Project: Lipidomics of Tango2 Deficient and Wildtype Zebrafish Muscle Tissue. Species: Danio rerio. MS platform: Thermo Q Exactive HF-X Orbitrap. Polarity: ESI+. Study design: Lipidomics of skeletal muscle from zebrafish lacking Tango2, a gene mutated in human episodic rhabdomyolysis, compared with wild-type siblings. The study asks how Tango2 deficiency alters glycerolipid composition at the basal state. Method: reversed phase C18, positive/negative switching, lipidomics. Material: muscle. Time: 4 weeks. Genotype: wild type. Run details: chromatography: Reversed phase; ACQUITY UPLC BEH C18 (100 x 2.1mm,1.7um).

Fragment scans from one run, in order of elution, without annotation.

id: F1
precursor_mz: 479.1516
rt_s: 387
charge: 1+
mz: [97.011, 479.152]
intensity: [100, 7]

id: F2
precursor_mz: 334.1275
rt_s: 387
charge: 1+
mz: [294.115, 314.121, 334.128, 274.108, 216.905]
intensity: [100, 75, 34, 4, 2]

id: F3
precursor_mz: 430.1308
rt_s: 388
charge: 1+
mz: [97.011, 430.131]
intensity: [100, 6]

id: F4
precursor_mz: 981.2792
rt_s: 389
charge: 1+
mz: [299.062, 359.029, 239.095, 167.056, 91.058, 73.048, 225.043, 300.062, 355.070, 360.029, 285.010, 149.045, 356.071, 221.084, 240.096, 429.091, 415.037, 430.092]
intensity: [100, 66, 64, 51, 49, 49, 43, 41, 39, 38, 29, 26, 24, 22, 18, 18, 16, 14]

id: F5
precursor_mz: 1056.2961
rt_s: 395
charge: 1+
mz: [299.062, 239.095, 73.048, 355.070, 359.030, 225.043, 167.056, 149.046, 91.058, 285.010, 300.062, 221.085, 356.069, 357.068, 361.028, 301.062, 360.029, 281.050]
intensity: [100, 84, 81, 77, 62, 57, 57, 41, 40, 35, 35, 33, 32, 30, 28, 27, 23, 22]

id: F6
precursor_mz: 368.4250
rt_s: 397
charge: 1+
mz: [368.425, 60.082]
intensity: [100, 1]

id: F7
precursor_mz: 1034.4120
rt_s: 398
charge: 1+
mz: [135.081, 295.133, 255.102, 251.143, 973.397, 549.229, 211.112, 345.185, 509.197, 839.323, 625.257, 879.351, 161.060, 763.285, 327.176, 107.050, 121.029, 505.235]
intensity: [100, 84, 61, 51, 32, 16, 13, 10, 10, 9, 7, 7, 5, 5, 5, 5, 4, 3]

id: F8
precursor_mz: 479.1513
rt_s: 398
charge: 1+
mz: [97.011, 479.152, 215.298]
intensity: [100, 8, 2]

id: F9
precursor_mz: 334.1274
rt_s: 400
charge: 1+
mz: [294.115, 314.121, 334.128, 274.110]
intensity: [100, 70, 32, 3]

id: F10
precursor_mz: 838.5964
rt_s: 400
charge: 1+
mz: [184.074, 86.097, 125.000]
intensity: [100, 6, 2]

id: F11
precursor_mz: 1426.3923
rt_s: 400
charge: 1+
mz: [299.062, 239.095, 225.043, 359.029, 355.071, 167.056, 285.010, 149.045, 221.085, 300.063, 356.072, 240.095, 360.031, 361.026, 415.036, 301.685, 418.995, 281.052]
intensity: [100, 91, 69, 65, 60, 59, 35, 34, 29, 27, 22, 21, 21, 14, 14, 12, 12, 12]

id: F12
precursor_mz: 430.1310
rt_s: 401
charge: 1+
mz: [97.011, 430.131]
intensity: [100, 6]

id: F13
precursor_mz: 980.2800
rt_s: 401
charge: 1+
mz: [299.062, 359.029, 239.095, 355.071, 167.056, 225.043, 73.048, 91.058, 285.010, 149.045, 429.089, 221.085, 415.036, 281.052, 344.976, 341.018, 418.996, 295.103]
intensity: [100, 75, 63, 43, 43, 41, 37, 36, 22, 20, 19, 19, 17, 12, 12, 11, 8, 4]

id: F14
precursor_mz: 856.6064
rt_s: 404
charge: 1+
mz: [184.074, 86.097, 125.000]
intensity: [100, 6, 2]

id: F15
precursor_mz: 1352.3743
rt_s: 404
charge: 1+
mz: [239.095, 299.062, 359.029, 225.043, 355.070, 167.056, 285.010, 221.085, 149.046, 300.061, 240.096, 356.071, 360.030, 357.066, 415.038, 344.978, 301.062, 281.052]
intensity: [100, 97, 79, 70, 63, 63, 33, 31, 24, 23, 23, 21, 21, 17, 16, 14, 14, 13]

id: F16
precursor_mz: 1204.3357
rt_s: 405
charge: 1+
mz: [299.062, 239.095, 359.029, 225.043, 167.056, 355.071, 300.062, 91.058, 285.010, 149.045, 360.029, 221.085, 361.027, 356.073, 301.060, 240.097, 357.070, 344.978]
intensity: [100, 75, 73, 60, 59, 48, 30, 29, 29, 29, 27, 26, 23, 23, 21, 20, 17, 15]

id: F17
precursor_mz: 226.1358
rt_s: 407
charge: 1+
mz: [226.136, 208.125, 151.088, 184.089]
intensity: [100, 1, 1, 1]

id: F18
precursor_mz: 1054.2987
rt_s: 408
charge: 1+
mz: [299.062, 355.071, 239.095, 359.029, 167.056, 225.043, 73.048, 91.058, 285.010, 221.085, 415.038, 149.045, 429.090, 344.977, 281.052, 418.995, 341.020, 373.081]
intensity: [100, 87, 75, 62, 41, 39, 37, 33, 32, 24, 23, 21, 15, 15, 10, 8, 7, 6]

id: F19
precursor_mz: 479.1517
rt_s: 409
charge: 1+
mz: [97.011, 479.152]
intensity: [100, 7]

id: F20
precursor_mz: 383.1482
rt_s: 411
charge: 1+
mz: [383.148, 343.136, 363.142, 81.071, 210.091, 109.102, 360.029, 95.086, 60.922]
intensity: [100, 29, 14, 1, 1, 1, 1, 1, 1]

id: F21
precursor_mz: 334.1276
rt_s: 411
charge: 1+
mz: [294.115, 314.121, 334.128, 274.109]
intensity: [100, 74, 36, 4]

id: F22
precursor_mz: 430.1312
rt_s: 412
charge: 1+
mz: [97.011, 430.132]
intensity: [100, 6]

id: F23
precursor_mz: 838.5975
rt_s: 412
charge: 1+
mz: [184.074, 86.097, 125.000]
intensity: [100, 6, 3]

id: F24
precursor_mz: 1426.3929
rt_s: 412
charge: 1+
mz: [299.062, 239.095, 225.043, 359.029, 167.056, 355.070, 285.009, 149.045, 221.085, 300.063, 360.029, 356.070, 240.095, 429.093, 281.052, 415.038, 361.027, 344.979]
intensity: [100, 99, 75, 73, 60, 58, 34, 34, 30, 28, 25, 24, 21, 17, 17, 15, 14, 14]

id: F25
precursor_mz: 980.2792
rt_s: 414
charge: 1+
mz: [299.062, 359.029, 239.095, 355.071, 167.056, 91.058, 225.043, 73.048, 285.010, 149.045, 429.088, 415.037, 221.085, 344.976, 281.050, 341.017, 418.996, 295.104]
intensity: [100, 74, 57, 47, 46, 42, 41, 37, 22, 21, 20, 20, 17, 16, 13, 11, 9, 4]

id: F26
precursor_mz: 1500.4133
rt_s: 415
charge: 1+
mz: [299.062, 239.095, 225.043, 359.029, 167.056, 355.070, 149.045, 221.084, 300.064, 285.009, 360.029, 240.097, 356.071, 415.037, 344.979, 281.052, 301.061, 361.029]
intensity: [100, 99, 78, 73, 62, 57, 40, 33, 32, 31, 28, 24, 21, 18, 16, 14, 13, 13]

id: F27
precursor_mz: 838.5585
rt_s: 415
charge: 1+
mz: [184.074, 86.097, 125.000]
intensity: [100, 7, 2]

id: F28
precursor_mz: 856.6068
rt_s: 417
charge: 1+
mz: [184.074, 86.097, 125.000]
intensity: [100, 6, 2]

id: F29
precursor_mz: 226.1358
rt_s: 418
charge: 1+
mz: [226.136, 208.124, 151.089]
intensity: [100, 1, 1]

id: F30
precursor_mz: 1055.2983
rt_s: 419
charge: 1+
mz: [299.062, 239.095, 355.070, 359.029, 73.047, 167.056, 225.043, 285.010, 300.063, 91.058, 356.071, 149.045, 360.030, 221.085, 240.097, 415.037, 215.901, 344.976]
intensity: [100, 78, 75, 61, 56, 51, 46, 37, 35, 34, 34, 29, 28, 24, 23, 18, 15, 15]

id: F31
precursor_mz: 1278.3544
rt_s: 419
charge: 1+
mz: [299.062, 239.095, 359.029, 225.043, 167.056, 355.070, 300.062, 149.045, 285.010, 221.084, 360.029, 356.071, 301.061, 240.097, 357.068, 712.240, 281.052, 91.058]
intensity: [100, 99, 73, 72, 66, 62, 34, 34, 32, 30, 27, 25, 20, 19, 17, 16, 16, 16]

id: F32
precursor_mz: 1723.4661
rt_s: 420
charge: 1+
mz: [239.095, 299.062, 225.043, 359.029, 167.056, 355.070, 221.086, 285.010, 149.045, 300.062, 240.097, 360.031, 356.073, 301.684, 344.976, 712.656, 226.044, 301.059]
intensity: [100, 94, 74, 55, 53, 42, 34, 33, 31, 29, 27, 23, 20, 16, 15, 15, 15, 14]

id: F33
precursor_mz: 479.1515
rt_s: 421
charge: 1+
mz: [97.011, 479.152]
intensity: [100, 8]

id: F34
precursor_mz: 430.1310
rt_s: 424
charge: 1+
mz: [97.011, 430.132]
intensity: [100, 6]

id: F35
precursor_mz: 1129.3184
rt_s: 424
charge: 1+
mz: [299.062, 239.095, 359.029, 355.070, 225.043, 167.056, 91.058, 356.071, 285.010, 300.062, 360.029, 149.045, 221.085, 240.095, 429.090, 281.052, 344.977, 415.037]
intensity: [100, 91, 87, 78, 66, 55, 43, 39, 38, 36, 36, 32, 32, 23, 23, 18, 17, 16]

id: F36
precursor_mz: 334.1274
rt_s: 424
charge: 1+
mz: [294.115, 314.121, 334.128, 274.110]
intensity: [100, 72, 36, 4]

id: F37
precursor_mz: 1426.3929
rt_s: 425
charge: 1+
mz: [299.062, 239.095, 359.029, 225.043, 167.056, 355.069, 221.085, 149.045, 285.011, 300.063, 360.030, 240.097, 344.975, 226.044, 361.027, 415.039, 356.071, 429.089]
intensity: [100, 86, 65, 63, 54, 46, 35, 31, 30, 29, 21, 15, 15, 15, 15, 15, 14, 14]

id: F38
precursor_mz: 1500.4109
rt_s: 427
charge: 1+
mz: [239.095, 299.062, 225.043, 359.029, 355.069, 167.056, 221.085, 285.009, 149.045, 300.063, 240.095, 360.028, 344.977, 356.070, 429.088, 301.060, 226.043, 281.052]
intensity: [100, 92, 83, 69, 63, 60, 37, 31, 30, 27, 24, 21, 18, 18, 17, 17, 15, 13]

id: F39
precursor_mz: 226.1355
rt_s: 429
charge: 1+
mz: [226.136, 215.208, 208.125, 151.087, 184.089, 184.073]
intensity: [100, 1, 1, 1, 1, 1]

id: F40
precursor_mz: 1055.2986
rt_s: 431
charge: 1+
mz: [299.062, 239.095, 355.071, 73.048, 359.029, 167.056, 225.043, 300.063, 356.071, 91.058, 285.010, 149.045, 360.030, 221.085, 240.097, 415.038, 344.977, 418.994]
intensity: [100, 79, 78, 61, 60, 55, 51, 44, 42, 41, 38, 30, 29, 24, 23, 18, 16, 13]

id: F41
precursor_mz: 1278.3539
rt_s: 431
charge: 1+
mz: [299.062, 239.096, 359.030, 355.070, 225.043, 167.056, 221.084, 285.009, 149.045, 300.063, 356.070, 360.031, 240.097, 301.062, 91.058, 361.028, 344.978, 357.071]
intensity: [100, 84, 61, 59, 58, 58, 32, 31, 28, 28, 23, 20, 20, 17, 17, 16, 14, 13]

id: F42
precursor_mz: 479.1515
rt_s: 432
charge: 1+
mz: [97.011, 479.152]
intensity: [100, 7]

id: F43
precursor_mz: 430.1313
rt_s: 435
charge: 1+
mz: [97.011, 430.131]
intensity: [100, 7]

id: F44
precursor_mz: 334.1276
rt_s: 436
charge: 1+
mz: [294.115, 314.121, 334.128, 274.110]
intensity: [100, 79, 38, 4]

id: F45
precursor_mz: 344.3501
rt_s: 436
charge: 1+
mz: [344.350, 241.236]
intensity: [100, 1]

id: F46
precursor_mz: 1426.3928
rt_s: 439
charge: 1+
mz: [299.062, 239.095, 225.043, 359.029, 167.056, 355.071, 300.062, 149.046, 285.010, 221.085, 360.029, 356.072, 240.096, 361.026, 301.062, 281.051, 429.091, 344.978]
intensity: [100, 88, 69, 62, 60, 50, 31, 31, 29, 28, 20, 18, 17, 14, 13, 13, 13, 13]

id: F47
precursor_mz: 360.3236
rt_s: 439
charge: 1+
mz: [360.322, 217.909, 241.236, 276.974, 146.910, 88.992, 215.146]
intensity: [100, 15, 4, 3, 3, 3, 2]

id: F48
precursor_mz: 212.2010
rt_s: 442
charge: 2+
mz: [212.201, 177.164, 195.175, 97.102, 83.086, 69.071, 95.086, 121.102, 114.092, 111.117, 100.076, 81.071, 57.071, 111.081, 135.117, 97.065, 125.096, 55.055]
intensity: [100, 33, 22, 22, 16, 14, 11, 11, 11, 9, 9, 9, 7, 7, 6, 6, 6, 6]

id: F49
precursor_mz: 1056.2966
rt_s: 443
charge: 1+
mz: [299.062, 239.095, 355.070, 167.056, 359.029, 91.058, 73.047, 225.043, 285.010, 300.063, 356.071, 149.045, 357.070, 221.084, 301.061, 360.028, 361.027, 240.096]
intensity: [100, 86, 77, 63, 63, 59, 58, 55, 37, 36, 35, 32, 30, 28, 24, 23, 22, 22]

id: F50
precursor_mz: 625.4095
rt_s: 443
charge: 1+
mz: [105.070, 215.020, 119.050, 215.046]
intensity: [100, 3, 3, 2]

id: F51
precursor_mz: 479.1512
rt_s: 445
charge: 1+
mz: [97.011, 479.151, 216.538]
intensity: [100, 7, 2]

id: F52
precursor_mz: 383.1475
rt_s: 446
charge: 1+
mz: [383.148, 343.136, 363.142, 210.090, 81.071, 109.102, 60.921, 327.078, 95.086, 323.128]
intensity: [100, 31, 16, 1, 1, 1, 1, 1, 1, 1]

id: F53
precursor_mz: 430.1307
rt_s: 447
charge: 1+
mz: [97.011, 430.131]
intensity: [100, 6]

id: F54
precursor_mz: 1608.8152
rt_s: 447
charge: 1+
mz: [135.081, 1227.491, 295.133, 338.342, 255.102, 251.143, 321.315, 549.228, 303.305, 184.074, 211.113, 135.117, 121.101, 345.185, 111.117, 879.352, 1093.401, 301.686]
intensity: [100, 94, 86, 66, 60, 54, 32, 26, 17, 14, 14, 12, 11, 10, 10, 10, 9, 9]

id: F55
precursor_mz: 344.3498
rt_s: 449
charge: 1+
mz: [344.350, 216.806, 216.772, 217.074, 217.094]
intensity: [100, 1, 1, 1, 1]

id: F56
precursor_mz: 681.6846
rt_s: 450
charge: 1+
mz: [344.350, 381.384, 645.629, 100.113, 364.358, 384.327, 105.070, 60.921]
intensity: [100, 14, 10, 6, 3, 2, 2, 2]

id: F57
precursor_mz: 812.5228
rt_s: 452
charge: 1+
mz: [184.074, 86.097, 125.000]
intensity: [100, 7, 3]

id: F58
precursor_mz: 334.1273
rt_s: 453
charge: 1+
mz: [294.115, 314.121, 334.128, 274.109]
intensity: [100, 77, 35, 4]

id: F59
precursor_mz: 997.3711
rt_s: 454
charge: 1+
mz: [997.369, 109.101, 86.097, 149.133, 701.841, 123.080, 109.866, 146.982, 612.252, 184.073, 747.372, 81.071, 984.321, 534.170, 164.818, 160.895]
intensity: [100, 22, 20, 17, 15, 14, 12, 12, 12, 11, 11, 11, 11, 10, 10, 10]

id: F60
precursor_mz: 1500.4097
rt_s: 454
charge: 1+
mz: [299.062, 239.095, 225.043, 359.028, 167.056, 355.070, 221.085, 285.010, 300.063, 149.045, 360.030, 240.095, 356.071, 709.557, 301.060, 281.051, 415.037, 344.977]
intensity: [100, 98, 71, 64, 63, 58, 37, 35, 28, 27, 26, 19, 18, 15, 15, 15, 13, 13]
